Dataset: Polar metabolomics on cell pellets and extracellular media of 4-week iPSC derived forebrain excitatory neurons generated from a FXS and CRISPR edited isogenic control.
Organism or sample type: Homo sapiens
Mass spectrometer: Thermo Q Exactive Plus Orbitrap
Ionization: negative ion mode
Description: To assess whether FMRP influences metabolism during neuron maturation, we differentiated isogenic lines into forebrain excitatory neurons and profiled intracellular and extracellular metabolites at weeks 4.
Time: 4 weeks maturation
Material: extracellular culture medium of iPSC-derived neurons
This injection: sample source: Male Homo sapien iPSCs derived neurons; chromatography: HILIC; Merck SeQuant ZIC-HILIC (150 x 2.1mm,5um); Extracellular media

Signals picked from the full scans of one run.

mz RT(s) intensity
163.070 5 6.2e4
117.019 8 1.9e5
135.011 8 6.9e4
468.129 10 6.0e4
106.980 11 6.8e4
151.039 11 5.8e4
176.065 12 6.4e4
126.066 12 5.7e4
145.059 15 6.1e4
147.075 15 5.3e4
114.933 17 3.1e5
228.932 17 2.5e5
468.130 17 2.2e5
230.105 17 1.9e5
118.926 17 1.6e5
242.105 17 1.5e5
143.036 17 1.4e5
227.106 17 1.4e5
223.074 17 1.4e5
178.073 17 1.2e5
92.013 17 1.1e5
146.046 17 9.8e4
164.057 17 8.3e4
214.109 17 7.7e4
93.027 17 7.7e4
127.014 17 7.6e4
240.100 17 7.5e4
195.067 17 7.3e4
179.093 17 7.2e4
148.070 17 6.9e4
123.038 17 6.9e4
167.045 17 6.8e4
197.058 17 6.5e4
189.089 17 6.4e4
103.029 17 6.4e4
215.105 17 6.3e4
221.068 17 6.2e4
190.081 17 6.0e4
140.034 17 6.0e4
186.067 17 6.0e4
244.120 17 6.0e4
334.897 17 5.9e4
217.109 17 5.7e4
271.095 17 5.7e4
238.085 17 5.6e4
174.030 17 5.5e4
215.057 17 5.4e4
227.107 20 9.0e4
106.980 22 6.0e4
126.904 22 5.3e4
170.082 24 5.2e4
100.998 25 1.8e5
117.020 25 1.8e5
107.037 25 1.3e5
85.003 25 6.6e4
121.003 25 5.9e4
83.032 25 5.9e4
112.003 28 5.5e4
139.975 30 5.8e4
94.003 33 3.3e5
117.019 33 2.5e5
137.046 33 2.0e5
104.024 33 1.9e5
115.014 33 1.6e5
229.084 33 1.3e5
124.014 33 1.1e5
123.066 33 1.0e5
99.055 33 9.9e4
109.003 33 9.6e4
152.082 33 9.5e4
217.073 33 9.4e4
110.071 33 9.3e4
119.035 33 8.7e4
219.089 33 8.6e4
171.030 33 7.4e4
215.057 33 6.8e4
214.109 33 6.7e4
186.041 33 6.6e4
231.100 33 6.6e4
180.041 33 6.5e4
206.163 33 6.5e4
101.034 33 6.4e4
241.121 33 6.3e4
143.082 33 6.2e4
164.057 33 6.2e4
190.081 33 6.0e4
148.070 33 5.8e4
227.093 33 5.3e4
234.100 36 5.9e4
239.068 36 5.4e4
188.939 37 5.6e4
198.954 40 7.3e4
185.118 41 5.5e4
227.107 42 6.4e4
117.020 44 2.0e5
100.998 44 1.3e5
187.073 44 9.7e4
106.044 44 9.6e4
139.014 44 7.5e4
168.041 44 7.5e4
